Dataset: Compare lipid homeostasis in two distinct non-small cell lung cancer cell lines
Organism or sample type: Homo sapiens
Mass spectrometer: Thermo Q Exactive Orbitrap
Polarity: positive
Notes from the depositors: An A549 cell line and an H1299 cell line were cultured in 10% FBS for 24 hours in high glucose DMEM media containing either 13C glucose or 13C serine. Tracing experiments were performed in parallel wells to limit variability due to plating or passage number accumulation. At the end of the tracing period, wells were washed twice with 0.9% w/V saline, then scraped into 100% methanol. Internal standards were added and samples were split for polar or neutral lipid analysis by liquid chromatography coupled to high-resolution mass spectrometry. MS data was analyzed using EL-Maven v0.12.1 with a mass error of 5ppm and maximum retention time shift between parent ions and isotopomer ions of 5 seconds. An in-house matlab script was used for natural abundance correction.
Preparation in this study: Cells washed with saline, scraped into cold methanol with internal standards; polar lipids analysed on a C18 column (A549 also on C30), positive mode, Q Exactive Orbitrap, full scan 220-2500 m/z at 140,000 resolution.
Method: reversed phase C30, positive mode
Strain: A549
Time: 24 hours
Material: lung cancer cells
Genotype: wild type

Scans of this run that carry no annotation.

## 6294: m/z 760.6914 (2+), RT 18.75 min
60.0809 26 | 86.0963 72 | 105.0697 24 | 124.9998 27 | 184.0732 999 | 384.3259 105 | 401.3526 58 | 665.5947 21

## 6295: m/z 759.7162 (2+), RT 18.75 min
53.8139 30 | 59.0605 158 | 69.0701 37 | 73.0470 47 | 74.0963 371 | 75.0997 47 | 81.0698 40 | 86.0964 77 | 87.8908 30 | 91.0573 116 | 105.0698 340 | 106.0733 31 | 117.0697 43 | 122.0960 46 | 125.0001 36 | 131.0854 57 | 167.0551 120 | 184.0732 999 | 185.0781 36 | 225.0430 45 | 239.0950 51 | 299.0622 167 | 300.0627 56 | 301.0593 38 | 344.9748 38 | 355.2960 56 | 359.0265 60 | 384.3244 206 | 385.3288 267 | 401.3528 94 | 402.3544 85 | 414.3724 290 | 415.3765 379 | 431.4001 36 | 432.4038 72 | 696.6523 46

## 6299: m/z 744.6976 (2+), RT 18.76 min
57.0700 57 | 59.0605 33 | 60.0809 97 | 67.0541 65 | 69.0699 51 | 71.0854 54 | 81.0698 101 | 83.0856 34 | 85.1010 41 | 86.0963 100 | 93.0698 35 | 95.0854 120 | 97.1009 51 | 105.0699 295 | 109.1017 71 | 117.0701 74 | 122.0960 72 | 123.1168 40 | 125.0000 35 | 131.0853 86 | 145.1017 25 | 184.0732 999 | 187.1479 30 | 355.2997 58 | 367.3013 28 | 382.3084 30 | 384.3255 432 | 386.3412 595 | 399.3340 36 | 400.3600 82 | 401.3514 251 | 403.3674 139 | 414.3725 26 | 603.5345 339 | 667.6076 40 | 681.5945 25

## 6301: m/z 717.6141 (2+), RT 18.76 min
60.1747 36 | 78.7177 36 | 81.0697 65 | 81.8488 36 | 83.0855 50 | 91.9912 84 | 95.0856 68 | 105.0698 999 | 106.0731 105 | 117.0696 205 | 122.0965 149 | 131.0855 219 | 143.0850 74 | 145.1014 105 | 184.0733 137 | 267.2471 45 | 268.0197 46 | 355.2989 140 | 372.3250 250 | 373.3257 66 | 382.3098 161 | 384.3255 833 | 385.3288 233 | 386.3419 377 | 387.3444 504 | 399.3363 154 | 400.3203 95 | 401.3511 337 | 402.3545 137 | 404.3704 105 | 417.3485 200 | 521.8469 53 | 663.5778 63

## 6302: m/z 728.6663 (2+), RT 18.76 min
61.2467 26 | 67.0544 48 | 68.0918 37 | 71.0852 37 | 81.0696 59 | 86.0963 45 | 93.0698 73 | 95.0852 65 | 97.1010 43 | 100.1117 30 | 100.3252 31 | 103.1270 28 | 105.0698 376 | 107.0853 35 | 109.1010 51 | 117.0698 143 | 118.9303 33 | 121.1012 42 | 122.0964 42 | 123.7625 33 | 131.0853 168 | 145.1012 72 | 184.0733 532 | 185.5771 33 | 257.0617 33 | 299.7374 32 | 355.2990 124 | 365.2955 117 | 367.2976 52 | 381.3806 42 | 382.3879 52 | 384.3258 999 | 386.3391 152 | 401.3526 488 | 417.3398 37 | 665.5968 96

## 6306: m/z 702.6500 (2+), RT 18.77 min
81.0697 27 | 91.0544 25 | 91.9909 25 | 105.0698 437 | 106.0733 50 | 109.1009 31 | 117.0697 215 | 118.0732 52 | 122.0962 75 | 131.0854 250 | 132.0884 75 | 143.0854 38 | 145.1009 118 | 146.1046 28 | 159.1169 43 | 171.1165 25 | 173.1328 42 | 174.2982 21 | 187.1484 33 | 188.1507 20 | 201.1631 39 | 338.2920 21 | 355.2989 134 | 356.3020 151 | 358.3099 301 | 367.2992 54 | 368.3025 63 | 375.3369 77 | 384.3255 925 | 385.3288 999 | 401.3524 400 | 402.3557 502 | 639.5775 24 | 666.6008 155

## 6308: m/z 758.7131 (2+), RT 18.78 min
73.0467 198 | 74.0964 536 | 86.0964 55 | 91.0574 389 | 105.0698 479 | 117.0699 74 | 122.0960 38 | 131.0853 105 | 145.1004 39 | 149.0449 127 | 167.0553 353 | 184.0733 701 | 221.0844 72 | 225.0424 194 | 239.0951 220 | 281.0508 72 | 285.0092 95 | 299.0615 695 | 300.0633 130 | 341.0174 39 | 344.9755 140 | 355.0689 82 | 355.2996 82 | 359.0276 419 | 360.0279 56 | 384.3258 614 | 386.3404 152 | 401.3516 296 | 412.3540 43 | 414.3724 999 | 415.0346 96 | 416.0335 40 | 429.0919 45 | 431.3981 203 | 617.5621 50 | 695.6407 57

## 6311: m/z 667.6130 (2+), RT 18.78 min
55.0544 34 | 84.5747 36 | 91.9987 75 | 100.1121 686 | 101.1155 162 | 105.0698 898 | 117.0698 115 | 117.1386 184 | 118.1419 50 | 122.0961 79 | 131.0855 178 | 141.6746 41 | 160.2280 42 | 173.1319 48 | 184.4699 37 | 210.0849 41 | 272.5882 44 | 273.7947 43 | 313.0274 44 | 355.3001 107 | 356.4457 46 | 365.3604 102 | 366.3699 79 | 367.3761 77 | 368.3803 60 | 381.3838 185 | 382.3860 425 | 383.3942 400 | 384.3255 402 | 384.4020 443 | 385.4052 297 | 386.3410 999 | 401.3498 67 | 511.0673 41 | 615.7509 44 | 649.6505 482

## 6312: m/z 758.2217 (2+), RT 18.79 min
73.0468 231 | 74.0964 327 | 81.0698 42 | 86.0963 68 | 91.0573 368 | 93.0699 29 | 95.0856 44 | 105.0698 264 | 117.0697 44 | 131.0856 72 | 149.0447 162 | 167.0553 413 | 184.0732 805 | 185.0758 34 | 209.1028 27 | 221.0844 60 | 225.0425 252 | 227.0217 28 | 239.0946 337 | 281.0508 96 | 285.0105 98 | 299.0613 999 | 341.0173 41 | 342.9974 30 | 344.9757 195 | 355.0696 193 | 355.2993 56 | 359.0278 595 | 384.3258 354 | 386.3408 58 | 401.3517 140 | 414.3728 480 | 415.0371 157 | 429.0875 49 | 431.4001 149 | 695.6362 53

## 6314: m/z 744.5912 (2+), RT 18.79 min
60.0809 45 | 81.0696 23 | 86.0963 74 | 95.0853 38 | 105.0697 122 | 109.1011 23 | 117.0697 23 | 124.9996 27 | 131.0854 32 | 184.0732 999 | 355.2990 27 | 384.3256 183 | 386.3411 221 | 401.3521 92 | 403.3682 76 | 603.5328 78 | 667.6164 27

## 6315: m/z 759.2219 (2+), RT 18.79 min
73.0467 155 | 74.0964 496 | 86.0963 105 | 91.0574 256 | 91.9979 45 | 105.0699 323 | 117.0701 64 | 122.0963 59 | 131.0854 102 | 149.0446 90 | 167.0555 287 | 168.0558 52 | 184.0733 999 | 225.0432 133 | 226.0457 44 | 239.0943 176 | 240.0949 60 | 285.0073 57 | 299.0617 494 | 300.0618 290 | 344.9766 92 | 345.9756 57 | 355.0700 72 | 355.2985 68 | 356.0666 51 | 359.0276 244 | 360.0294 175 | 384.3262 420 | 385.3270 63 | 386.3419 78 | 401.3528 139 | 414.3726 588 | 415.0338 57 | 415.3747 155 | 416.0360 68 | 431.4003 131

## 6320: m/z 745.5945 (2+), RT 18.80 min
60.0809 39 | 86.0963 74 | 95.0855 22 | 105.0699 81 | 124.9997 28 | 131.0856 23 | 184.0733 999 | 185.0765 114 | 384.3256 96 | 385.3285 56 | 386.3406 81 | 387.3445 78 | 401.3541 59 | 402.3543 26 | 403.3688 20 | 604.5345 29

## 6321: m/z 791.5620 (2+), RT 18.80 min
57.0701 41 | 67.0542 40 | 69.0697 36 | 71.0854 48 | 81.0699 50 | 83.0855 56 | 85.1009 22 | 86.0965 88 | 93.0698 33 | 95.0854 77 | 97.1011 44 | 109.1012 36 | 111.0915 87 | 121.1009 34 | 124.9998 35 | 135.1165 21 | 184.0732 999 | 185.0764 63 | 606.5521 214

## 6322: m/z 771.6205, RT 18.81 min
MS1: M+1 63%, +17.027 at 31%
86.0963 71 | 125.0000 27 | 184.0733 999 | 185.0767 57

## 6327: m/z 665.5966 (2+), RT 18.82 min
55.0544 24 | 83.0855 52 | 91.9982 21 | 95.0854 21 | 100.1120 979 | 105.0699 22 | 117.1385 222 | 364.3565 277 | 366.3724 237 | 381.3834 999 | 383.3988 983 | 384.3257 32 | 647.6439 703

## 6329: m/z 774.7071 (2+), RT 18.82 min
74.0963 29 | 86.0963 72 | 124.9996 29 | 184.0732 999 | 384.3250 22

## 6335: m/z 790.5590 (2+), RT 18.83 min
55.0543 33 | 57.0702 96 | 60.0807 21 | 67.0543 56 | 69.0700 88 | 71.0856 86 | 81.0698 93 | 83.0854 98 | 85.1011 55 | 86.0964 74 | 93.0699 25 | 95.0853 127 | 97.1010 84 | 107.0854 23 | 109.1011 67 | 111.1168 35 | 121.1007 41 | 123.1167 33 | 124.9995 31 | 135.1166 39 | 137.1321 21 | 151.1479 21 | 184.0733 999 | 185.0771 115 | 265.2516 39 | 267.2677 25 | 352.2843 33 | 605.5497 514

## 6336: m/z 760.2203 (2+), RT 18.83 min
59.0604 21 | 60.0809 30 | 74.0963 38 | 86.0963 70 | 91.0572 25 | 105.0699 59 | 124.9994 35 | 131.0854 32 | 167.0552 35 | 184.0733 999 | 225.0428 22 | 299.0610 45 | 301.0589 22 | 359.0262 20 | 384.3254 150 | 401.3517 79 | 414.3740 30 | 415.3752 45

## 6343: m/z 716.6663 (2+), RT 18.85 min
61.9458 22 | 76.6923 21 | 80.5035 23 | 91.8205 22 | 105.0698 456 | 109.6873 21 | 117.0696 105 | 122.0963 99 | 131.0855 102 | 145.1012 25 | 173.1315 37 | 174.3063 29 | 174.7000 25 | 184.0735 35 | 200.9640 27 | 247.2405 30 | 270.8344 22 | 355.2983 85 | 358.3118 111 | 367.2980 34 | 372.3257 76 | 375.3369 27 | 384.3251 662 | 386.3409 999 | 387.3435 66 | 389.3507 30 | 401.3511 318 | 403.3675 228 | 459.2491 30 | 667.6127 72

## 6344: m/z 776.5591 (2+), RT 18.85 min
60.0809 22 | 67.0542 28 | 79.0541 30 | 81.0696 32 | 86.0963 73 | 91.0542 31 | 93.0698 39 | 95.0854 21 | 124.9997 29 | 131.0852 27 | 184.0733 999 | 185.0768 113 | 186.0780 35 | 294.3147 29 | 385.2736 86 | 392.2918 32

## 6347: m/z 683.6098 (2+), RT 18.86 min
83.0855 51 | 95.0854 44 | 100.1120 659 | 101.1153 155 | 105.0697 337 | 117.0699 149 | 117.1386 102 | 118.1419 41 | 122.0959 43 | 131.0854 204 | 145.1012 67 | 159.1168 28 | 162.0107 20 | 169.1012 21 | 173.1322 24 | 187.1484 26 | 201.1635 37 | 215.1799 21 | 355.2979 155 | 364.3567 125 | 365.3602 216 | 366.3625 165 | 367.2971 38 | 381.3833 470 | 382.3867 999 | 383.3410 39 | 383.3900 642 | 384.3256 936 | 386.3419 43 | 401.3522 270 | 415.7132 25 | 430.9176 22 | 484.0859 22 | 645.6273 22 | 647.6348 999

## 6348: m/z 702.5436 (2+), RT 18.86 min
67.0543 33 | 69.0699 49 | 81.0697 62 | 83.0855 59 | 95.0853 77 | 97.1010 32 | 105.0698 467 | 106.0732 47 | 109.1012 39 | 117.0697 216 | 118.0735 51 | 121.1014 33 | 122.0963 64 | 123.1165 32 | 131.0854 237 | 132.0888 61 | 143.0851 43 | 145.1008 103 | 173.1324 53 | 187.1480 31 | 201.1631 33 | 266.2840 38 | 339.2885 244 | 355.2979 150 | 356.3019 150 | 358.3105 301 | 364.2597 62 | 367.2991 29 | 368.3027 48 | 375.3377 71 | 384.3256 964 | 385.3288 999 | 401.3014 30 | 401.3524 404 | 402.3551 447 | 666.5981 169

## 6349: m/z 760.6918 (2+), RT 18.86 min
60.0808 32 | 86.0964 69 | 105.0697 41 | 117.0696 21 | 125.0000 32 | 131.0853 36 | 184.0732 999 | 355.2986 34 | 384.3256 220 | 401.3520 111 | 665.5961 34

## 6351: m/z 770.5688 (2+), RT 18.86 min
57.0700 25 | 60.0808 25 | 71.0855 24 | 81.0697 34 | 86.0963 78 | 93.0697 29 | 95.0853 37 | 124.9998 33 | 184.0732 999 | 629.5488 125

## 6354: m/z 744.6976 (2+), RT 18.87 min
60.0810 20 | 86.0963 80 | 105.0697 32 | 124.9997 35 | 184.0732 999 | 384.3255 47 | 386.3415 60 | 401.3523 26

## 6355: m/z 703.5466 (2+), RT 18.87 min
57.0701 64 | 69.0699 96 | 81.0699 126 | 83.0854 89 | 95.0854 155 | 97.1011 87 | 105.0699 439 | 106.0731 119 | 109.1010 68 | 117.0699 220 | 118.0731 76 | 121.1010 70 | 122.0962 62 | 131.0856 262 | 132.0889 81 | 145.1008 115 | 146.1042 57 | 339.2888 303 | 340.2921 326 | 355.2973 67 | 356.3031 184 | 357.3061 81 | 358.3096 287 | 359.3128 288 | 364.2609 66 | 365.2638 61 | 375.3363 81 | 376.3389 98 | 384.3252 497 | 385.3286 999 | 386.3317 637 | 401.3512 239 | 402.3554 440 | 403.3583 280 | 640.5841 63 | 667.6037 149

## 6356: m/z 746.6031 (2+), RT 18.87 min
105.0698 175 | 117.0698 105 | 122.0963 28 | 131.0854 139 | 143.0854 22 | 145.1013 40 | 184.0733 99 | 201.1638 27 | 355.2987 138 | 367.2996 44 | 384.3256 999 | 401.3520 539 | 665.5972 163

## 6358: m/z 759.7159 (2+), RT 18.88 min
59.0605 100 | 67.0541 42 | 69.0699 39 | 74.0963 301 | 81.0701 30 | 86.0965 39 | 91.0574 52 | 97.4814 29 | 105.0699 248 | 106.0730 56 | 109.1017 32 | 117.0696 39 | 120.0813 29 | 122.0965 39 | 131.0852 49 | 167.0555 41 | 180.4553 30 | 184.0733 999 | 215.4884 39 | 239.0926 37 | 299.0597 70 | 300.0623 40 | 355.2964 29 | 356.3015 31 | 384.3261 195 | 385.3286 200 | 386.3419 73 | 401.3489 77 | 402.3557 53 | 414.3723 264 | 415.3760 328 | 431.3976 45 | 432.4012 79 | 571.8511 34 | 618.5535 118 | 696.6399 62

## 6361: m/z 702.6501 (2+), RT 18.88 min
57.0701 33 | 67.0542 43 | 69.0700 79 | 71.0855 40 | 81.0698 69 | 83.0856 78 | 95.0855 87 | 97.1011 77 | 105.0698 360 | 106.0729 37 | 109.1010 52 | 117.0697 196 | 118.0731 45 | 121.1012 62 | 122.0964 45 | 131.0854 222 | 132.0889 52 | 135.1167 62 | 145.1008 87 | 188.1521 33 | 201.1633 33 | 215.1799 34 | 266.2838 99 | 313.2735 54 | 339.2889 504 | 355.2986 117 | 356.3020 132 | 358.3098 261 | 364.2602 104 | 368.3022 48 | 375.3379 85 | 384.3256 864 | 385.3290 999 | 401.3521 374 | 402.3557 460 | 666.6010 140

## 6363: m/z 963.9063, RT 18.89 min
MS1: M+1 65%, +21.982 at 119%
91.9915 31 | 100.1120 369 | 117.1384 35 | 364.3564 240 | 381.3833 999 | 645.6285 846

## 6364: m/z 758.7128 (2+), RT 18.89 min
55.0545 27 | 69.0700 37 | 71.0856 35 | 74.0963 579 | 81.0697 64 | 83.0854 27 | 86.0963 48 | 91.0575 35 | 95.0853 69 | 97.1011 59 | 105.0699 423 | 109.1009 48 | 117.0697 98 | 121.1009 39 | 122.0962 80 | 131.0854 111 | 135.1169 38 | 167.0552 37 | 184.0732 757 | 185.0761 35 | 215.1779 27 | 239.0943 30 | 287.0566 29 | 299.0605 59 | 355.2981 101 | 359.0274 47 | 384.3252 631 | 386.3405 212 | 401.3532 320 | 402.8997 27 | 412.3548 65 | 414.3725 999 | 431.3971 186 | 482.8491 32 | 617.5480 158 | 695.6433 53

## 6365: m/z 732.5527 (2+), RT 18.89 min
57.0700 112 | 67.0542 61 | 69.0699 83 | 71.0856 109 | 81.0699 136 | 83.0855 146 | 85.1013 85 | 95.0854 189 | 97.1012 85 | 105.0698 640 | 106.0732 182 | 109.1005 107 | 117.0697 155 | 121.1011 71 | 122.0964 124 | 131.0854 227 | 135.1168 65 | 145.1011 66 | 184.0732 651 | 187.1478 60 | 342.2996 67 | 355.2985 139 | 367.2969 58 | 384.3256 935 | 385.3287 516 | 386.3381 677 | 387.3446 999 | 388.3482 490 | 401.3528 448 | 402.3558 249 | 403.3621 191 | 404.3718 224 | 405.3740 121 | 591.5334 467 | 665.5947 89 | 669.6187 123

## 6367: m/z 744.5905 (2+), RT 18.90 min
60.0809 26 | 86.0963 78 | 105.0698 35 | 124.9996 35 | 184.0732 999 | 384.3255 50 | 386.3413 57 | 401.3514 27

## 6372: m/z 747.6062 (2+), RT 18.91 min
81.0698 27 | 86.0962 28 | 105.0698 279 | 106.0732 43 | 117.0696 146 | 118.0729 26 | 120.0804 22 | 122.0964 34 | 131.0854 198 | 132.0884 39 | 143.0855 27 | 145.1009 50 | 157.1014 21 | 173.1325 28 | 184.0733 393 | 185.0760 37 | 187.1482 42 | 201.1640 26 | 202.1666 30 | 215.1788 25 | 338.2907 22 | 355.2998 91 | 356.3016 125 | 367.2988 45 | 368.3024 50 | 384.3252 782 | 385.3287 999 | 401.3521 453 | 401.4056 23 | 402.3556 560 | 666.5997 265

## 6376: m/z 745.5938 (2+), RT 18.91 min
60.0810 26 | 86.0963 72 | 105.0699 43 | 124.9995 39 | 184.0733 999 | 185.0768 126 | 384.3260 42 | 385.3310 30 | 386.3418 39 | 387.3459 36 | 401.3529 25

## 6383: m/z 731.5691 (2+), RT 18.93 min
69.0699 37 | 81.0697 28 | 83.0854 32 | 95.0853 35 | 97.1012 23 | 105.0698 632 | 106.0730 107 | 109.1010 25 | 117.0698 92 | 118.0736 26 | 120.0808 21 | 122.0965 82 | 123.0997 25 | 131.0854 129 | 132.0886 43 | 135.1168 27 | 143.0859 22 | 145.1012 49 | 159.1165 27 | 184.0732 177 | 201.1633 32 | 215.1790 22 | 342.2994 106 | 355.2983 65 | 356.3016 74 | 367.2978 23 | 368.3021 36 | 384.3253 493 | 385.3288 593 | 386.3412 849 | 387.3445 999 | 401.3526 209 | 402.3554 250 | 403.3675 186 | 404.3708 229 | 668.6173 137

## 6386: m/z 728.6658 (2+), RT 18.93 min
55.0544 53 | 57.0337 51 | 57.0700 56 | 67.0541 87 | 69.0698 170 | 71.0854 52 | 81.0698 190 | 83.0854 142 | 86.0963 46 | 93.0698 61 | 95.0854 165 | 97.0648 35 | 97.1010 147 | 105.0699 149 | 107.0855 57 | 109.1012 88 | 111.1167 46 | 117.0696 44 | 121.1012 97 | 122.0961 34 | 123.1164 32 | 131.0853 77 | 135.1167 88 | 145.1010 33 | 149.1322 54 | 184.0733 676 | 247.2415 34 | 265.2527 54 | 292.2993 136 | 339.2888 999 | 355.2994 66 | 384.3253 409 | 386.3391 56 | 390.2759 214 | 401.3520 231 | 665.5934 32

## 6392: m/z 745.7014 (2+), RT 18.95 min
60.0809 31 | 86.0964 70 | 105.0698 37 | 124.9996 32 | 131.0849 21 | 184.0732 999 | 185.0769 116 | 384.3253 53 | 385.3282 45 | 386.3399 33 | 387.3436 53 | 401.3540 39

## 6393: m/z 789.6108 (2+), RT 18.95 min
86.0963 75 | 124.9995 27 | 184.0732 999 | 185.0763 20

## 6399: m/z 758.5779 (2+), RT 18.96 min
57.0701 27 | 67.0542 42 | 69.0698 46 | 74.0963 404 | 79.0540 27 | 81.0698 62 | 83.0854 31 | 86.0962 64 | 91.0540 52 | 93.0695 34 | 95.0856 54 | 105.0697 240 | 109.1010 33 | 117.0699 58 | 119.0855 43 | 121.1007 26 | 122.0959 35 | 124.9994 27 | 131.0858 69 | 132.0649 31 | 135.1167 27 | 145.1013 35 | 184.0732 999 | 185.0771 94 | 296.3223 26 | 297.3252 30 | 355.2995 53 | 364.2810 33 | 365.2872 35 | 384.3255 343 | 386.3398 88 | 401.3517 144 | 414.3724 477 | 431.3986 102 | 617.5472 44 | 695.6417 48
